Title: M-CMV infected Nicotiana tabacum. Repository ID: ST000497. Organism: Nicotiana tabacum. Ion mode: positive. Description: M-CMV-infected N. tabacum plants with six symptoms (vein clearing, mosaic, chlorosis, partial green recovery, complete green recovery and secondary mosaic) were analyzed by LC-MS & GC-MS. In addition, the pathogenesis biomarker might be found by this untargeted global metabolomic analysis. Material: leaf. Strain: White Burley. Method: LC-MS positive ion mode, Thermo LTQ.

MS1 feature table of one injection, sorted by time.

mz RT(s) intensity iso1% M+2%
744.2 258 2.3e4 - -
299.2 258 2.1e4 - -
273.2 258 2.0e4 - -
645.5 258 1.7e4 - -
138.1 258 1.6e4 - -
369.4 258 1.4e4 - -
829.5 258 2.0e4 - -
464.3 258 1.6e4 - -
178.1 259 2.4e4 - -
324.4 259 1.4e4 - -
314.3 259 1.3e4 - -
295.7 259 4.7e4 - -
323.4 259 3.5e4 - -
294.6 259 1.9e4 - -
139.1 259 1.8e4 - -
405.2 259 1.7e4 - -
880.1 259 1.6e4 - -
326.3 259 1.6e4 - -
985.3 259 1.5e4 - -
370.2 259 1.5e4 - -
518.4 259 1.4e4 - -
405.3 260 4.2e4 - -
226.0 260 3.9e4 - -
520.1 260 3.6e4 36 -
525.5 260 2.8e4 - -
231.2 260 2.3e4 - -
296.6 260 2.2e4 - -
282.1 260 1.9e4 - -
404.4 260 1.5e4 - -
394.3 260 1.4e4 - -
515.3 260 1.5e4 - -
342.3 260 1.3e4 - -
493.4 261 7.4e4 38 -
300.3 261 3.0e4 - -
381.3 261 2.9e4 - -
286.3 261 2.9e4 - -
376.1 261 2.3e4 - -
823.4 261 1.4e4 - -
345.3 261 1.3e4 - -
303.4 261 4.3e4 - -
173.1 261 3.5e4 - -
375.3 261 2.4e4 - -
344.3 261 2.3e4 - -
285.3 261 1.4e4 - -
244.2 261 1.3e4 - -
330.3 261 3.5e4 - -
331.3 261 2.8e4 - -
325.4 261 2.3e4 - -
332.3 261 1.4e4 - -
289.2 261 1.4e4 - -
578.6 261 1.2e4 - -
352.0 262 7.3e4 29 -
371.5 262 2.2e4 - -
311.4 262 1.4e4 - -
128.0 262 1.4e4 - -
334.4 262 4.2e4 31 -
189.1 262 3.1e4 - -
377.3 262 2.5e4 - -
752.0 262 2.4e4 - -
466.5 262 1.4e4 - -
806.3 262 1.3e4 - -
422.3 262 1.3e4 - -
206.0 263 5.7e4 - -
86.4 263 4.6e4 - -
211.2 263 3.4e4 - -
129.0 263 2.2e4 - -
459.5 263 1.8e4 - -
753.4 263 1.3e4 42 -
232.0 263 3.9e4 - -
225.2 263 3.4e4 - -
216.2 263 2.9e4 - -
429.4 263 1.4e4 - -
296.0 264 3.9e4 - -
881.8 264 1.5e4 - -
582.3 264 2.1e4 - -
492.4 264 1.8e4 - -
428.1 264 1.6e4 - -
583.6 264 1.5e4 - -
320.2 264 1.9e4 - -
879.9 264 1.6e4 - -
324.3 265 2.5e4 - -
319.2 265 2.5e4 - -
258.1 265 1.7e4 - -
284.2 265 1.6e4 - -
540.2 265 1.6e4 - -
733.9 265 1.4e4 - -
505.3 265 1.3e4 - -
367.4 265 1.3e4 - -
824.1 266 5.0e4 - -
453.4 266 2.0e4 - -
233.3 266 1.9e4 - -
873.6 266 1.6e4 86 -
835.7 266 1.5e4 - -
826.6 266 1.9e4 - -
581.8 266 1.8e4 - -
390.5 266 1.6e4 - -
794.6 266 1.3e4 - -
448.4 267 2.9e4 41 -
587.5 267 2.5e4 41 -
502.2 267 2.1e4 - -
845.6 267 1.9e4 - -
486.5 267 1.6e4 - -
834.7 267 1.5e4 - -
510.5 267 1.4e4 - -
466.2 267 1.3e4 - -
855.7 267 1.3e4 - -
507.5 267 1.3e4 - -
381.4 267 6.3e4 23 -
376.2 267 4.6e4 - -
851.5 267 4.5e4 58 -
860.3 267 3.4e4 59 -
268.2 267 3.3e4 - -
846.7 267 2.4e4 - -
862.5 267 2.1e4 72 -
864.4 267 2.0e4 - -
967.3 267 1.8e4 - -
850.5 267 1.7e4 - -
439.4 267 1.7e4 - -
886.7 267 1.4e4 - -
885.7 267 1.3e4 - -
859.3 267 1.3e4 - -
356.2 267 1.3e4 - -
358.4 268 3.8e4 - -
374.3 268 3.3e4 - -
251.2 268 2.2e4 - -
483.5 268 1.6e4 - -
226.1 268 6.3e4 - -
222.1 268 3.1e4 - -
227.1 268 2.3e4 - -
952.9 268 2.3e4 - -
329.3 268 2.2e4 - -
351.3 268 2.0e4 - -
106.9 268 1.8e4 - -
352.4 268 1.4e4 - -
346.1 269 5.2e4 - -
422.2 269 3.5e4 - -
427.4 269 2.7e4 - -
433.4 269 2.7e4 - -
428.3 269 1.9e4 39 -
411.3 269 1.4e4 - -
580.3 269 1.3e4 - -
584.3 269 1.3e4 - -
477.5 269 1.3e4 - -
589.6 269 1.3e4 - -
407.4 269 3.6e4 - -
976.6 269 1.9e4 - -
530.5 269 1.3e4 - -
328.3 269 2.0e4 - -
637.4 269 1.9e4 - -
389.3 269 1.7e4 - -
338.3 269 1.6e4 - -
535.8 269 1.6e4 - -
370.1 269 1.4e4 - -
386.4 269 1.3e4 - -
517.5 269 1.3e4 - -
598.3 270 4.2e4 - -
603.4 270 2.2e4 - -
155.1 270 1.9e4 - -
638.5 270 1.6e4 59 -
315.4 270 1.4e4 - -
812.7 270 1.4e4 - -
89.2 270 1.3e4 - -
172.2 270 2.1e4 - -
314.2 270 2.0e4 - -
273.2 270 1.5e4 - -
423.3 270 1.4e4 - -
610.2 270 1.3e4 60 -
363.4 271 7.0e4 21 -
348.3 271 4.1e4 31 -
313.3 271 3.4e4 - -
323.2 271 3.2e4 - -
339.7 271 1.8e4 - -
347.3 271 7.4e4 - -
325.3 271 3.6e4 - -
308.3 271 1.8e4 - -
556.1 271 1.7e4 - -
352.3 271 1.7e4 - -
523.4 272 6.3e4 - -
524.4 272 6.1e4 - -
86.4 272 5.0e4 - -
393.4 272 3.2e4 - -
225.1 272 3.1e4 - -
388.2 272 2.3e4 - -
546.4 272 2.1e4 - -
522.8 272 2.1e4 - -
220.1 272 5.3e4 - -
545.4 272 2.0e4 - -
547.4 272 1.3e4 - -
230.2 273 4.8e4 - -
212.1 273 3.9e4 - -
413.4 273 2.4e4 - -
419.4 273 2.3e4 - -
297.1 273 1.8e4 - -
467.3 273 1.6e4 - -
466.3 273 1.6e4 - -
700.6 273 1.4e4 65 -
379.3 273 5.5e4 20 -
425.4 273 5.4e4 39 -
252.3 273 2.2e4 - -
402.5 273 2.1e4 - -
329.3 273 2.0e4 - -
699.4 273 1.9e4 - -
579.6 273 1.9e4 - -
574.3 273 1.7e4 - -
320.2 273 1.6e4 - -
538.3 273 1.6e4 - -
837.5 273 1.4e4 - -
580.6 273 1.3e4 - -
372.4 273 4.2e4 - -
332.3 273 3.0e4 - -
237.2 273 2.7e4 - -
823.5 274 2.2e4 74 -
331.6 274 1.5e4 - -
928.7 274 2.6e4 - -
522.4 274 2.6e4 - -
543.0 274 2.3e4 - -
583.7 274 2.1e4 - -
484.3 274 1.5e4 - -
491.4 274 1.4e4 - -
788.5 274 1.4e4 - -
822.9 274 1.4e4 - -
408.2 275 3.7e4 - -
502.2 275 1.8e4 - -
812.0 275 1.8e4 - -
752.0 275 1.5e4 - -
274.1 275 1.4e4 - -
377.3 275 4.1e4 29 -
214.2 275 3.2e4 - -
312.3 275 2.5e4 - -
881.9 275 2.2e4 - -
461.5 275 1.6e4 - -
517.9 275 1.8e4 - -
537.1 275 1.8e4 - -
311.3 275 1.7e4 - -
215.2 275 1.6e4 - -
463.2 275 1.5e4 - -
253.2 276 2.2e4 - -
365.4 276 3.8e4 29 -
255.3 276 3.3e4 - -
272.2 276 1.7e4 - -
827.6 277 4.5e4 - -
372.1 277 2.7e4 - -
586.4 277 1.3e4 - -
370.6 277 4.6e4 - -
521.3 277 2.0e4 - -
299.3 277 1.8e4 - -
416.4 277 1.5e4 - -
503.6 278 4.9e4 43 -
268.1 278 4.8e4 - -
144.1 278 4.4e4 - -
230.1 278 4.1e4 - -
371.0 278 3.7e4 - -
282.1 278 3.5e4 - -
430.6 278 3.1e4 - -
254.1 278 2.5e4 - -
809.8 278 2.4e4 - -
502.7 278 2.0e4 - -
340.1 278 1.6e4 - -
510.3 278 1.5e4 - -
891.6 278 1.4e4 - -
207.3 278 5.0e4 - -
386.3 278 3.8e4 - -
387.4 278 2.7e4 - -
702.9 278 2.3e4 - -
473.4 278 7.0e4 34 -
967.0 278 5.2e4 - -
520.2 278 3.9e4 - -
216.2 278 3.2e4 - -
391.2 279 6.0e4 - -
388.3 279 4.7e4 - -
372.3 279 1.8e4 - -
92.0 279 1.8e4 - -
563.3 279 1.4e4 - -
80.2 279 1.3e4 - -
465.4 279 1.3e4 - -
373.4 279 2.1e4 - -
273.2 279 1.6e4 - -
261.2 280 4.4e4 30 -
320.3 280 1.8e4 - -
468.3 280 1.5e4 - -
525.6 280 5.7e4 - -
338.3 280 3.1e4 - -
270.2 280 2.4e4 - -
284.3 280 1.9e4 - -
880.6 280 1.7e4 - -
819.6 280 1.7e4 - -
376.2 280 1.6e4 - -
285.2 280 1.6e4 - -
739.5 280 1.5e4 - -
419.5 280 1.2e4 - -
337.4 281 7.2e4 - -
269.3 281 6.7e4 - -
431.4 281 3.5e4 - -
644.0 281 3.1e4 - -
335.3 281 2.9e4 - -
649.4 281 2.7e4 - -
329.3 281 2.5e4 - -
519.5 281 2.4e4 - -
733.9 281 2.1e4 74 19
240.1 281 1.6e4 - -
312.3 281 1.4e4 - -
313.4 281 5.3e4 - -
267.3 281 2.4e4 - -
578.6 281 2.3e4 60 -
568.4 281 1.3e4 - -
382.2 281 1.3e4 - -
326.2 281 1.3e4 - -
527.5 281 4.2e4 47 -
469.3 281 2.7e4 - -
881.3 281 2.6e4 - -
323.2 281 1.9e4 - -
162.1 281 1.7e4 - -
298.3 281 1.5e4 - -
519.1 281 1.4e4 - -
539.2 281 1.4e4 - -
400.3 281 1.3e4 - -
466.2 282 6.6e4 35 -
441.4 282 5.7e4 32 -
471.3 282 4.3e4 44 24
363.4 282 3.5e4 - -
189.1 282 1.7e4 - -
510.0 282 1.6e4 - -
667.4 282 1.3e4 - -
174.1 282 2.4e4 - -
191.2 282 2.2e4 - -
734.2 282 2.1e4 - -
86.4 283 7.0e4 - -
389.4 283 5.4e4 - -
236.1 283 3.1e4 - -
411.4 283 2.1e4 - -
751.1 283 1.4e4 - -
841.5 283 3.2e4 - -
669.6 283 1.6e4 - -
524.5 283 1.4e4 - -
118.1 284 3.2e4 - -
303.4 284 2.7e4 - -
358.2 284 2.2e4 - -
245.1 284 2.1e4 - -
880.1 284 2.0e4 - -
879.5 284 1.7e4 - -
140.1 284 1.3e4 - -
339.4 284 4.9e4 - -
239.2 284 3.5e4 - -
365.4 284 2.8e4 34 -
545.6 284 2.4e4 41 -
129.0 284 1.9e4 - -
812.6 285 1.9e4 - -
540.2 285 1.9e4 - -
317.3 285 1.9e4 - -
233.3 285 1.8e4 - -
887.8 285 1.6e4 - -
687.4 285 1.5e4 - -
588.3 285 2.7e4 - -
469.4 285 2.3e4 - -
688.4 285 1.5e4 - -
869.6 285 1.4e4 - -
926.8 285 3.7e4 - -
413.5 285 1.7e4 - -
405.2 285 1.4e4 - -
457.4 285 1.3e4 - -
213.2 286 6.6e4 - -
230.4 286 3.6e4 - -
252.3 286 3.2e4 - -
522.4 286 1.5e4 - -
826.9 286 1.5e4 - -
419.1 286 4.9e4 36 -
390.4 286 2.5e4 - -
820.5 286 2.3e4 - -
671.7 286 1.5e4 - -
664.4 286 1.2e4 - -
474.2 287 3.2e4 - -
566.5 287 2.3e4 - -
819.5 287 1.9e4 - -
219.2 287 1.8e4 - -
569.6 287 1.8e4 - -
522.0 287 1.6e4 - -
666.5 287 1.5e4 - -
667.7 287 1.4e4 - -
891.4 287 1.3e4 - -
858.4 287 1.2e4 - -
479.4 287 5.2e4 28 17
567.5 287 3.3e4 - -
263.2 287 2.3e4 - -
903.8 287 1.5e4 - -
822.4 287 1.4e4 - -
427.4 288 6.4e4 29 -
386.1 288 2.7e4 - -
518.4 288 1.9e4 - -
834.7 288 1.9e4 63 -
686.3 288 1.4e4 - -
490.4 288 1.3e4 - -
905.3 288 1.3e4 - -
851.3 288 4.0e4 79 -
392.3 288 2.2e4 - -
949.0 288 1.6e4 - -
691.7 288 1.5e4 - -
873.5 288 3.7e4 - -
773.8 288 2.4e4 - -
494.4 288 2.1e4 - -
527.5 289 7.3e4 39 -
